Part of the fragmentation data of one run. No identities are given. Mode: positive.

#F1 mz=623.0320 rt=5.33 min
(331.9431 9%)|(393.9643 17%)|(415.9658 12%)|(455.9833 16%)|(475.9891 17%)|(477.9853 33%)|(540.0045 85%)|(541.0054 10%)|(558.0154 31%)|(623.0316 100%)

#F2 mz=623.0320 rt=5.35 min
(393.9640 19%)|(413.9716 12%)|(455.9842 16%)|(475.9891 15%)|(477.9856 35%)|(483.3642 48%)|(484.3683 15%)|(540.0043 89%)|(558.0140 29%)|(623.0318 100%)

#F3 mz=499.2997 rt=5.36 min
(184.0547 4%)|(327.2177 9%)|(328.2254 3%)|(355.2157 10%)|(373.2274 46%)|(374.2316 13%)|(496.3363 2%)|(497.2877 5%)|(497.3312 2%)|(499.2994 100%)

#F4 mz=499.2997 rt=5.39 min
(184.0553 15%)|(236.1340 100%)|(237.1385 9%)|(339.2759 7%)|(373.2257 33%)|(481.2862 12%)|(482.2904 7%)|(482.3806 20%)|(497.2869 26%)|(499.3010 99%)

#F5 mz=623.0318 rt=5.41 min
(351.9506 8%)|(393.9638 15%)|(413.9722 9%)|(415.9656 9%)|(455.9821 14%)|(475.9878 17%)|(477.9847 28%)|(540.0038 76%)|(558.0164 21%)|(623.0317 100%)

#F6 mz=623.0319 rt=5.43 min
(351.9528 9%)|(393.9651 21%)|(413.9703 12%)|(415.9658 13%)|(455.9844 19%)|(475.9904 24%)|(477.9865 33%)|(540.0051 94%)|(558.0172 28%)|(623.0319 100%)

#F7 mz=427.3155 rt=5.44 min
(173.0766 94%)|(175.0919 47%)|(187.0930 44%)|(205.1048 55%)|(209.1145 49%)|(267.1608 67%)|(393.3067 100%)|(411.3198 56%)|(425.3350 97%)|(427.3156 59%)

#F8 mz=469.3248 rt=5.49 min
(95.0572 2%)|(109.0759 2%)|(170.1101 2%)|(184.0536 1%)|(236.1407 1%)|(427.3185 2%)|(449.3003 3%)|(466.2970 3%)|(467.3088 33%)|(469.3244 100%)

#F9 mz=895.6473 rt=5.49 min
(184.0542 11%)|(435.3051 9%)|(437.1882 9%)|(449.2989 100%)|(450.3021 30%)|(467.3095 26%)|(468.3172 9%)|(469.3245 80%)|(470.3285 22%)|(481.3208 12%)

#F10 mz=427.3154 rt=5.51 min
(107.0593 28%)|(145.0787 29%)|(159.0596 23%)|(173.0759 36%)|(191.0884 22%)|(197.1139 22%)|(201.1097 42%)|(213.1105 21%)|(409.3045 39%)|(427.3137 100%)

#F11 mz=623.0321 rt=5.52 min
(393.9656 16%)|(415.9678 10%)|(455.9846 17%)|(475.9896 17%)|(477.9847 34%)|(527.3918 11%)|(540.0046 85%)|(541.0068 11%)|(558.0130 22%)|(623.0310 100%)

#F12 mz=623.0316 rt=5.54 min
(393.9638 17%)|(413.9724 8%)|(415.9678 10%)|(455.9830 14%)|(475.9899 13%)|(477.9838 38%)|(540.0041 90%)|(541.0045 9%)|(558.0147 25%)|(623.0312 100%)

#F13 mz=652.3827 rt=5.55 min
(184.0541 36%)|(319.2146 100%)|(321.2203 20%)|(467.3673 88%)|(468.3688 38%)|(483.3615 81%)|(484.3687 30%)|(553.4053 20%)|(649.4509 37%)|(650.4484 23%)

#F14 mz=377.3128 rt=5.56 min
(157.0801 44%)|(183.0974 13%)|(195.0990 34%)|(197.1141 11%)|(209.1151 38%)|(211.1307 20%)|(223.1326 39%)|(250.1570 20%)|(251.1644 12%)|(377.3122 100%)

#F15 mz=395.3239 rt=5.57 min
(157.0798 68%)|(183.0975 21%)|(195.0986 54%)|(209.1155 45%)|(211.1308 26%)|(223.1321 43%)|(250.1572 27%)|(251.1652 24%)|(377.3120 100%)|(378.3158 29%)

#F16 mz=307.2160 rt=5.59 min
(95.0212 7%)|(95.0588 6%)|(109.0390 100%)|(110.0427 6%)|(121.0399 8%)|(123.0559 10%)|(149.0742 7%)|(251.1497 31%)|(289.2047 10%)|(307.2147 17%)

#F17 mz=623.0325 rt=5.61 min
(393.9643 16%)|(413.9703 11%)|(415.9658 9%)|(455.9821 15%)|(475.9902 14%)|(477.9844 34%)|(540.0035 86%)|(541.0058 10%)|(558.0159 31%)|(623.0316 100%)

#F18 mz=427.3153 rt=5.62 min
(95.0576 44%)|(145.0790 56%)|(161.0757 53%)|(173.0767 67%)|(183.0972 43%)|(209.1152 43%)|(227.1277 45%)|(381.3070 84%)|(409.3052 65%)|(427.3154 100%)

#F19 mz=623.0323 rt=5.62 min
(331.9463 8%)|(393.9637 18%)|(413.9705 10%)|(415.9643 11%)|(455.9843 16%)|(475.9894 18%)|(477.9846 34%)|(540.0040 89%)|(558.0158 30%)|(623.0308 100%)

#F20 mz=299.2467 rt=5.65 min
(67.0227 11%)|(71.0560 10%)|(81.0403 39%)|(83.0568 10%)|(93.0424 10%)|(95.0571 100%)|(109.0747 31%)|(121.0751 10%)|(123.0947 12%)|(169.1397 13%)

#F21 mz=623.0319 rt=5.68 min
(393.9636 20%)|(413.9711 12%)|(415.9666 10%)|(455.9834 16%)|(475.9880 16%)|(477.9851 32%)|(540.0039 84%)|(541.0093 9%)|(558.0140 25%)|(623.0316 100%)

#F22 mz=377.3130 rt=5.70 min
(142.0553 8%)|(155.0639 8%)|(157.0801 100%)|(158.0834 13%)|(159.0960 24%)|(171.0964 6%)|(183.0985 6%)|(197.1143 8%)|(211.1312 6%)|(377.3125 52%)

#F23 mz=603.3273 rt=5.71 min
(120.9410 7%)|(125.0719 7%)|(227.1117 11%)|(415.2143 6%)|(483.3636 16%)|(484.3677 7%)|(505.3474 100%)|(506.3506 33%)|(507.3504 7%)|(603.3255 45%)

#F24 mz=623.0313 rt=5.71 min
(393.9621 15%)|(413.9697 11%)|(415.9661 12%)|(455.9834 16%)|(475.9896 19%)|(477.9857 31%)|(540.0042 88%)|(541.0070 9%)|(558.0137 29%)|(623.0307 100%)

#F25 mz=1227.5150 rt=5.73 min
(155.0482 3%)|(241.0920 2%)|(453.1665 1%)|(625.2475 1%)|(711.2859 2%)|(769.4604 1%)|(797.3229 3%)|(883.3660 1%)|(969.3909 1%)|(1227.5137 100%)

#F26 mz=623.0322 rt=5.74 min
(393.9641 20%)|(415.9670 13%)|(455.9836 15%)|(475.9895 20%)|(477.9850 34%)|(525.3756 19%)|(540.0038 92%)|(541.0072 12%)|(558.0145 29%)|(623.0316 100%)

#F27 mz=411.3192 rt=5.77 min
(133.0773 6%)|(159.0596 17%)|(241.1441 8%)|(259.1557 8%)|(285.1721 13%)|(287.1887 100%)|(288.1920 21%)|(363.2602 7%)|(391.2923 6%)|(411.3174 17%)

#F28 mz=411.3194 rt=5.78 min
(159.0596 22%)|(161.0749 7%)|(173.0756 8%)|(241.1441 7%)|(259.1552 11%)|(285.1724 16%)|(287.1885 100%)|(288.1916 23%)|(363.2604 8%)|(411.3195 16%)

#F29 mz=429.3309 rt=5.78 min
(149.0377 46%)|(159.0599 20%)|(173.0760 23%)|(201.1102 26%)|(285.1732 20%)|(301.2048 100%)|(302.2084 16%)|(411.3202 21%)|(427.3148 23%)|(429.3298 17%)

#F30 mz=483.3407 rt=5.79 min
(327.2198 2%)|(328.2199 1%)|(355.2164 13%)|(356.2198 3%)|(373.2309 2%)|(451.3130 2%)|(467.3043 2%)|(481.2894 25%)|(483.3400 100%)

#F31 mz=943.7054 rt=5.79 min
(481.2887 44%)|(482.2928 15%)|(483.3407 100%)|(484.3445 29%)|(485.3473 6%)|(501.3538 3%)

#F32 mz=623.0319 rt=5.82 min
(331.9442 10%)|(393.9638 18%)|(413.9703 11%)|(415.9698 10%)|(455.9829 15%)|(475.9894 19%)|(477.9857 34%)|(540.0045 91%)|(558.0135 30%)|(623.0320 100%)

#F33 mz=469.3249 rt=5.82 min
(183.0984 4%)|(225.1134 4%)|(365.3112 4%)|(375.2965 9%)|(393.3089 21%)|(394.3115 4%)|(411.3240 5%)|(466.2986 5%)|(467.3077 41%)|(469.3248 100%)

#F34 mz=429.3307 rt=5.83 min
(107.0588 58%)|(133.0772 68%)|(145.0791 86%)|(157.0802 71%)|(171.0969 59%)|(173.0766 68%)|(383.3233 63%)|(393.3079 76%)|(411.3198 100%)|(429.3310 59%)

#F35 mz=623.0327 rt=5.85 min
(331.9447 8%)|(393.9640 18%)|(415.9674 10%)|(455.9833 15%)|(475.9888 15%)|(477.9862 30%)|(540.0048 81%)|(541.0084 8%)|(558.0165 27%)|(623.0315 100%)

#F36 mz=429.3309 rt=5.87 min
(107.0600 79%)|(131.0623 83%)|(145.0795 98%)|(157.0801 97%)|(159.0953 100%)|(173.0761 74%)|(183.0970 74%)|(211.1323 75%)|(393.3072 85%)|(427.3170 98%)

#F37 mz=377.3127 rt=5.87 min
(157.0805 44%)|(183.0979 12%)|(195.0987 35%)|(197.1151 11%)|(209.1159 31%)|(211.1332 16%)|(223.1318 32%)|(250.1569 21%)|(251.1649 15%)|(377.3127 100%)

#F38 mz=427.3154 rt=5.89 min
(95.0583 71%)|(107.0591 100%)|(145.0791 86%)|(157.0794 67%)|(159.0960 88%)|(171.0970 67%)|(173.0761 82%)|(183.0980 74%)|(199.1313 70%)|(211.1314 71%)

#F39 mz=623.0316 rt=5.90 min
(393.9640 16%)|(413.9729 11%)|(415.9675 12%)|(455.9821 14%)|(475.9889 14%)|(477.9847 33%)|(540.0039 88%)|(541.0070 10%)|(558.0139 30%)|(623.0312 100%)

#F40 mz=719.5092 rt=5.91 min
(184.0544 4%)|(261.2065 1%)|(275.1901 1%)|(289.2045 3%)|(367.2386 7%)|(368.2399 2%)|(423.2666 6%)|(623.4736 2%)|(717.4603 6%)|(719.5092 100%)

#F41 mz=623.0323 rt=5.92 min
(393.9661 17%)|(413.9725 12%)|(415.9680 12%)|(455.9811 13%)|(475.9895 15%)|(477.9857 31%)|(540.0030 78%)|(541.0045 9%)|(558.0142 28%)|(623.0314 100%)

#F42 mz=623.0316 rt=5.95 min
(351.9528 8%)|(393.9623 14%)|(413.9706 9%)|(415.9665 10%)|(455.9813 19%)|(475.9898 15%)|(477.9845 31%)|(540.0039 79%)|(558.0134 25%)|(623.0322 100%)

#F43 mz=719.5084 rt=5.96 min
(184.0546 5%)|(313.2637 3%)|(317.1962 5%)|(367.2374 12%)|(373.2250 3%)|(423.2671 7%)|(535.3932 5%)|(659.3869 5%)|(717.4929 65%)|(719.5074 100%)

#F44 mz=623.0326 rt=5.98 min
(393.9652 17%)|(413.9701 10%)|(415.9675 10%)|(455.9835 14%)|(475.9886 18%)|(477.9860 33%)|(540.0046 88%)|(541.0088 10%)|(558.0172 21%)|(623.0309 100%)

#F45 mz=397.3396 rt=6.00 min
(157.0801 62%)|(159.0958 49%)|(183.0980 46%)|(197.1146 61%)|(199.1303 52%)|(211.1314 90%)|(213.1463 46%)|(225.1473 50%)|(379.3277 100%)|(397.3401 56%)

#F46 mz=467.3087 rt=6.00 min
(109.0744 1%)|(184.0569 1%)|(311.2825 3%)|(315.2161 1%)|(368.3448 4%)|(369.3457 1%)|(464.3075 1%)|(465.2903 4%)|(465.3471 1%)|(467.3087 100%)

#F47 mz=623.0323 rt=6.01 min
(331.9418 10%)|(393.9625 16%)|(413.9695 10%)|(415.9676 10%)|(455.9822 16%)|(475.9899 15%)|(477.9863 34%)|(540.0041 81%)|(558.0140 24%)|(623.0319 100%)

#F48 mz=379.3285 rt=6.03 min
(95.0578 10%)|(142.0552 8%)|(157.0801 100%)|(158.0835 12%)|(159.0956 51%)|(171.0968 6%)|(183.0983 7%)|(197.1145 7%)|(211.1312 8%)|(379.3283 69%)

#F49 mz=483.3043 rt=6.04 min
(357.2315 40%)|(358.2349 11%)|(359.2391 1%)|(375.2419 2%)|(483.3041 100%)

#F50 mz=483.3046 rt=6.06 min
(357.2322 43%)|(358.2348 9%)|(359.2397 2%)|(481.2893 2%)|(481.3265 2%)|(483.3044 100%)

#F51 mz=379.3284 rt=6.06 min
(95.0584 17%)|(157.0801 100%)|(158.0837 12%)|(159.0955 42%)|(171.0963 12%)|(209.1156 9%)|(211.1311 10%)|(236.1403 9%)|(377.3102 11%)|(379.3304 62%)

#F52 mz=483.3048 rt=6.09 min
(123.0955 2%)|(219.1961 2%)|(315.2220 9%)|(357.2313 39%)|(358.2363 9%)|(375.2454 1%)|(439.3143 2%)|(481.2839 3%)|(481.3272 5%)|(483.3047 100%)

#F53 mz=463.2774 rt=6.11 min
(131.0227 2%)|(317.2367 7%)|(318.2433 2%)|(355.2156 32%)|(356.2199 8%)|(357.2220 1%)|(373.2243 2%)|(463.2778 100%)

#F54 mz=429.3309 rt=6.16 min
(107.0593 94%)|(133.0778 80%)|(145.0788 79%)|(159.0952 69%)|(225.1479 72%)|(261.1709 83%)|(351.2952 68%)|(387.3178 100%)|(393.3068 88%)|(429.3292 75%)

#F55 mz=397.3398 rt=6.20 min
(157.0804 36%)|(195.1008 20%)|(197.1139 20%)|(201.1447 28%)|(209.1124 28%)|(211.1313 20%)|(223.1319 25%)|(250.1564 30%)|(377.3129 100%)|(378.3163 23%)

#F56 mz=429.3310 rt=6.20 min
(95.0580 34%)|(107.0590 34%)|(145.0793 40%)|(159.0960 40%)|(173.0764 100%)|(175.0923 38%)|(191.0880 94%)|(367.3254 41%)|(395.3230 87%)|(413.3348 55%)

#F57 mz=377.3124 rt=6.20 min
(157.0794 34%)|(159.0955 10%)|(183.0972 10%)|(195.0986 22%)|(209.1163 25%)|(211.1302 10%)|(223.1304 17%)|(250.1574 26%)|(251.1630 20%)|(377.3116 100%)

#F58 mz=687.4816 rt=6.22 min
(317.1975 3%)|(335.2095 11%)|(336.2167 2%)|(375.2446 2%)|(391.2385 8%)|(392.2419 2%)|(589.4818 2%)|(684.4488 2%)|(685.4651 52%)|(687.4818 100%)

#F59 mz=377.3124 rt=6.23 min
(157.0802 30%)|(183.0975 10%)|(195.0979 27%)|(196.1048 9%)|(197.1144 9%)|(209.1146 21%)|(211.1321 12%)|(223.1323 23%)|(250.1583 16%)|(377.3123 100%)

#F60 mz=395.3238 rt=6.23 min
(157.0793 54%)|(195.0985 40%)|(197.1148 20%)|(209.1155 48%)|(211.1320 19%)|(223.1322 42%)|(250.1572 30%)|(251.1644 27%)|(377.3127 100%)|(378.3160 26%)

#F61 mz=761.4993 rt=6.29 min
(184.0543 21%)|(229.1294 8%)|(263.2222 9%)|(277.2028 16%)|(337.2630 10%)|(491.3692 100%)|(492.3749 37%)|(531.4027 8%)|(613.4827 31%)|(614.4890 14%)

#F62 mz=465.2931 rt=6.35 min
(131.0222 1%)|(357.2317 32%)|(358.2348 8%)|(359.2401 1%)|(375.2433 1%)|(465.2930 100%)

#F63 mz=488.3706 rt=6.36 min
(95.0576 18%)|(109.0393 6%)|(109.0760 5%)|(123.0931 6%)|(137.1091 6%)|(191.0888 11%)|(219.1204 5%)|(221.2095 15%)|(317.2366 100%)|(318.2401 24%)

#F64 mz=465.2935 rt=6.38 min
(131.0226 1%)|(357.2317 31%)|(358.2375 8%)|(359.2365 1%)|(375.2454 1%)|(463.2995 1%)|(465.2938 100%)

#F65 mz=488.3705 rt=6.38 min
(95.0585 27%)|(109.0377 8%)|(109.0741 6%)|(123.0929 7%)|(159.0955 6%)|(191.0862 17%)|(221.2085 13%)|(317.2358 100%)|(318.2404 27%)|(375.2978 11%)

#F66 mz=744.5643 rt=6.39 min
(272.2438 27%)|(274.2396 43%)|(292.2516 30%)|(293.1990 54%)|(546.4861 25%)|(562.4825 28%)|(564.4963 34%)|(605.4784 100%)|(606.4807 44%)|(645.4709 33%)

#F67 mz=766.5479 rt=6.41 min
(184.0544 4%)|(502.4066 3%)|(507.4032 4%)|(508.4034 2%)|(587.4709 3%)|(669.4663 3%)|(763.5472 2%)|(764.5302 20%)|(764.6440 9%)|(766.5468 100%)

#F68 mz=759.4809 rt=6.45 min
(184.0541 32%)|(489.3536 15%)|(531.4024 34%)|(532.4081 13%)|(587.3293 21%)|(611.4673 21%)|(661.5015 100%)|(662.5045 45%)|(663.5022 18%)|(759.4807 78%)

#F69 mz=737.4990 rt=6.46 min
(239.2213 11%)|(277.2035 13%)|(313.2640 16%)|(467.3686 100%)|(468.3719 37%)|(507.4013 17%)|(521.4168 57%)|(522.4202 22%)|(589.4808 39%)|(590.4839 17%)

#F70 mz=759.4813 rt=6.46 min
(184.0543 21%)|(489.3532 19%)|(531.4034 45%)|(532.4035 15%)|(547.4317 14%)|(587.3306 19%)|(611.4675 25%)|(661.5012 100%)|(662.5064 40%)|(759.4822 76%)

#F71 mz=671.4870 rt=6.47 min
(289.0877 1%)|(301.2023 1%)|(313.2644 1%)|(319.2151 5%)|(320.2179 2%)|(335.2469 1%)|(375.2430 8%)|(376.2503 2%)|(669.4694 3%)|(671.4863 100%)

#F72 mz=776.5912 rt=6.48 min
(184.0545 100%)|(272.2418 22%)|(280.2481 22%)|(292.2512 66%)|(310.2622 24%)|(546.4880 31%)|(564.4982 39%)|(565.4982 19%)|(773.4341 47%)|(774.4443 17%)

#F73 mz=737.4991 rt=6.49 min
(277.2033 17%)|(313.2625 19%)|(393.2335 15%)|(467.3682 59%)|(468.3727 24%)|(507.4017 25%)|(521.4170 100%)|(522.4207 36%)|(589.4836 53%)|(590.4846 20%)

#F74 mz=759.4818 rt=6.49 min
(154.0648 29%)|(184.0545 48%)|(491.3685 37%)|(493.3843 36%)|(531.4019 51%)|(611.4664 20%)|(615.4962 18%)|(661.5011 100%)|(662.5066 42%)|(759.4808 80%)

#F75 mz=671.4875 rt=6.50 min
(288.2145 2%)|(317.1970 6%)|(319.2171 7%)|(335.2522 2%)|(373.2198 2%)|(375.2419 10%)|(376.2480 1%)|(668.4047 2%)|(669.4708 30%)|(671.4873 100%)

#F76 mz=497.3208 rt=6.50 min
(111.0566 2%)|(161.1119 4%)|(189.1441 3%)|(357.2314 45%)|(358.2366 8%)|(359.2413 3%)|(381.3421 3%)|(465.2993 2%)|(495.3504 5%)|(497.3209 100%)

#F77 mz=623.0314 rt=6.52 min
(393.9635 16%)|(413.9725 11%)|(415.9686 9%)|(455.9840 14%)|(475.9903 19%)|(477.9840 31%)|(540.0042 85%)|(541.0084 11%)|(558.0142 28%)|(623.0320 100%)

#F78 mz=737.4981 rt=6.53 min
(155.0843 9%)|(239.2216 7%)|(277.2036 15%)|(313.2628 13%)|(467.3687 100%)|(468.3719 33%)|(507.3984 9%)|(521.4174 20%)|(589.4819 28%)|(590.4806 14%)

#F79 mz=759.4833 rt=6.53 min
(184.0547 29%)|(491.3687 100%)|(492.3730 32%)|(493.3839 17%)|(587.3315 12%)|(613.4836 14%)|(631.4920 13%)|(661.5016 34%)|(662.5070 12%)|(759.4799 30%)

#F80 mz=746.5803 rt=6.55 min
(272.2455 51%)|(276.2562 60%)|(292.2516 69%)|(294.2656 45%)|(548.5040 34%)|(564.4999 37%)|(566.5102 58%)|(645.4705 36%)|(653.4758 100%)|(743.4501 28%)

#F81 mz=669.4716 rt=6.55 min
(317.1991 17%)|(318.2003 4%)|(335.2101 2%)|(373.2263 9%)|(374.2320 2%)|(375.2436 3%)|(622.0310 3%)|(666.5029 16%)|(667.5035 5%)|(669.4703 100%)

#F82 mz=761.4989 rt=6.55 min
(184.0546 37%)|(489.3524 22%)|(491.3689 100%)|(492.3722 30%)|(493.3845 41%)|(587.3325 20%)|(615.4980 16%)|(661.5008 55%)|(662.5061 25%)|(759.4797 47%)

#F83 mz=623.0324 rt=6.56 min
(393.9640 14%)|(413.9704 9%)|(415.9658 11%)|(455.9820 13%)|(475.9894 18%)|(477.9843 26%)|(540.0035 78%)|(541.0060 10%)|(558.0182 19%)|(623.0317 100%)

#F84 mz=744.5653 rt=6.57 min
(272.2455 22%)|(275.2253 16%)|(280.2511 37%)|(292.2517 100%)|(293.2521 24%)|(310.2634 32%)|(364.3138 15%)|(546.4854 39%)|(564.4973 51%)|(565.5010 20%)

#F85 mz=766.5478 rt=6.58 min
(184.0545 2%)|(493.3842 8%)|(494.3858 2%)|(502.4023 2%)|(547.4338 1%)|(615.4985 2%)|(617.4493 1%)|(764.5328 6%)|(764.6451 5%)|(766.5471 100%)

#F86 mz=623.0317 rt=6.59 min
(331.9452 9%)|(393.9630 19%)|(413.9700 13%)|(415.9644 12%)|(455.9842 19%)|(475.9907 20%)|(477.9871 35%)|(540.0042 94%)|(558.0153 31%)|(623.0321 100%)

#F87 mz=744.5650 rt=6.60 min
(264.2563 20%)|(272.2442 21%)|(280.2510 29%)|(290.2372 43%)|(292.2520 100%)|(293.2516 22%)|(310.2623 29%)|(546.4863 32%)|(562.4777 18%)|(564.4972 39%)

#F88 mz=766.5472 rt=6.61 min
(184.0548 14%)|(493.3849 38%)|(494.3842 19%)|(502.4054 21%)|(615.4996 21%)|(617.4587 12%)|(763.5311 11%)|(764.5294 35%)|(764.6451 56%)|(766.5482 100%)

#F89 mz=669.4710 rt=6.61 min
(317.1985 21%)|(318.2025 4%)|(373.2275 15%)|(374.2295 4%)|(667.4550 100%)|(669.4690 38%)

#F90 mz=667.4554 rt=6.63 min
(288.0539 2%)|(317.1988 19%)|(318.2010 5%)|(333.1931 2%)|(373.2270 12%)|(374.2308 4%)|(622.0265 2%)|(664.4844 11%)|(665.4850 4%)|(667.4542 100%)

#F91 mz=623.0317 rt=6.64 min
(393.9632 17%)|(413.9711 9%)|(415.9667 10%)|(455.9846 13%)|(475.9879 13%)|(477.9837 27%)|(540.0037 74%)|(541.0055 8%)|(558.0129 24%)|(623.0315 100%)

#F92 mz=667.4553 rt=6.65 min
(286.0449 2%)|(317.1985 13%)|(318.2035 3%)|(373.2262 14%)|(374.2310 2%)|(664.4431 4%)|(664.4798 3%)|(664.9393 2%)|(665.4596 2%)|(667.4552 100%)

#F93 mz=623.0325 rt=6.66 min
(393.9627 15%)|(413.9682 10%)|(415.9668 12%)|(455.9819 15%)|(475.9886 21%)|(477.9856 40%)|(540.0042 87%)|(541.0098 10%)|(558.0147 28%)|(623.0306 100%)

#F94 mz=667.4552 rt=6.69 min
(317.1978 13%)|(318.2020 4%)|(319.2137 3%)|(333.1957 8%)|(373.2283 12%)|(374.2309 4%)|(622.0303 4%)|(664.4847 7%)|(665.4896 6%)|(667.4549 100%)

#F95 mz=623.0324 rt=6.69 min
(331.9434 11%)|(393.9643 17%)|(413.9704 10%)|(415.9654 9%)|(455.9833 16%)|(475.9875 18%)|(477.9851 34%)|(540.0039 83%)|(558.0150 26%)|(623.0319 100%)

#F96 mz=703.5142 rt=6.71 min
(244.2126 6%)|(259.2274 5%)|(276.2555 36%)|(277.2597 10%)|(367.2386 14%)|(423.2688 5%)|(502.4586 7%)|(603.4576 5%)|(701.4974 8%)|(703.5133 100%)

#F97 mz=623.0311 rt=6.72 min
(351.9535 8%)|(393.9621 15%)|(413.9711 11%)|(415.9666 12%)|(455.9822 18%)|(475.9893 20%)|(477.9862 33%)|(540.0025 85%)|(558.0160 27%)|(623.0315 100%)

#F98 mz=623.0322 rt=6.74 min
(331.9438 9%)|(393.9636 15%)|(413.9713 9%)|(415.9678 9%)|(455.9836 13%)|(475.9901 16%)|(477.9857 30%)|(540.0042 79%)|(558.0152 22%)|(623.0311 100%)

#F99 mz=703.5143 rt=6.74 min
(276.2562 6%)|(277.2047 5%)|(291.1844 5%)|(367.2390 11%)|(423.2641 8%)|(497.3812 5%)|(589.4822 7%)|(603.4594 11%)|(701.4916 15%)|(703.5137 100%)

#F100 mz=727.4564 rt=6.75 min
(179.1231 29%)|(277.2026 56%)|(293.2006 15%)|(573.4888 18%)|(589.4810 100%)|(590.4831 38%)|(611.4655 19%)|(629.4770 60%)|(630.4830 28%)|(727.4570 41%)

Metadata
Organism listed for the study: Several mushrooms species
MS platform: impact HD
Sample: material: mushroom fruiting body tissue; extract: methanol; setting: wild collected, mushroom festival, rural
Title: Mount Pisgah Mushrooms 2019 Samples
Keywords: Mushrooms, Mount Pisgah
MassIVE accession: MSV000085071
